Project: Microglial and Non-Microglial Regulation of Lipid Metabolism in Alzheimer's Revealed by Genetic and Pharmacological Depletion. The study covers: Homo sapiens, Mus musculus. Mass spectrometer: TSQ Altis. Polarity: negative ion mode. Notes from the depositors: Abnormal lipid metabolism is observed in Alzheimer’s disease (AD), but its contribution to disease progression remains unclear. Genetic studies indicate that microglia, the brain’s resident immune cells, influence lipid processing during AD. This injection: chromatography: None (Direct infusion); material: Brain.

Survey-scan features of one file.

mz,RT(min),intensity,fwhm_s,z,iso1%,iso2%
959.3,0.05,1.1e4,6,-,-,-
645.5,0.08,2.2e4,3,-,-,-
991.4,0.08,1.0e4,10,-,-,-
625.2,0.09,1.1e4,12,-,-,-
609.4,0.09,9.6e3,9,-,-,-
935.0,0.11,2.0e4,9,-,-,-
997.5,0.11,1.7e4,4,-,-,-
655.1,0.11,1.4e4,8,-,-,-
647.8,0.11,9.9e3,5,-,-,-
624.5,0.12,1.6e4,14,-,-,-
967.9,0.12,1.0e4,6,-,-,-
978.4,0.13,2.4e4,5,-,-,-
958.0,0.13,2.0e4,5,-,-,-
949.6,0.15,3.4e4,5,1,70,-
734.7,0.15,3.0e4,8,-,-,-
959.3,0.15,1.9e4,8,-,-,-
999.5,0.15,1.1e4,6,-,-,-
933.2,0.16,2.3e4,7,-,-,-
973.2,0.16,1.7e4,16,-,-,-
662.4,0.16,1.5e4,7,-,-,-
641.6,0.17,2.1e4,3,-,-,-
938.9,0.17,1.5e4,3,-,-,-
989.4,0.17,1.4e4,16,-,-,-
987.0,0.19,2.8e4,6,-,-,-
961.5,0.19,1.9e4,6,-,-,-
609.8,0.19,1.0e4,6,-,-,-
991.8,0.19,1.0e4,12,-,-,-
995.9,0.19,8.9e3,6,-,-,-
953.8,0.20,1.9e4,4,-,-,-
664.5,0.21,3.6e4,4,-,-,-
951.3,0.21,2.7e4,4,-,-,-
665.4,0.21,2.7e4,4,-,-,-
980.5,0.21,2.2e4,14,-,-,-
940.5,0.21,2.2e4,7,-,-,-
670.3,0.21,1.5e4,7,-,-,-
609.2,0.21,1.4e4,4,-,-,-
625.4,0.21,1.4e4,5,-,-,-
671.1,0.21,1.4e4,6,-,-,-
662.9,0.21,9.8e3,3,-,-,-
923.1,0.23,1.9e4,8,-,-,-
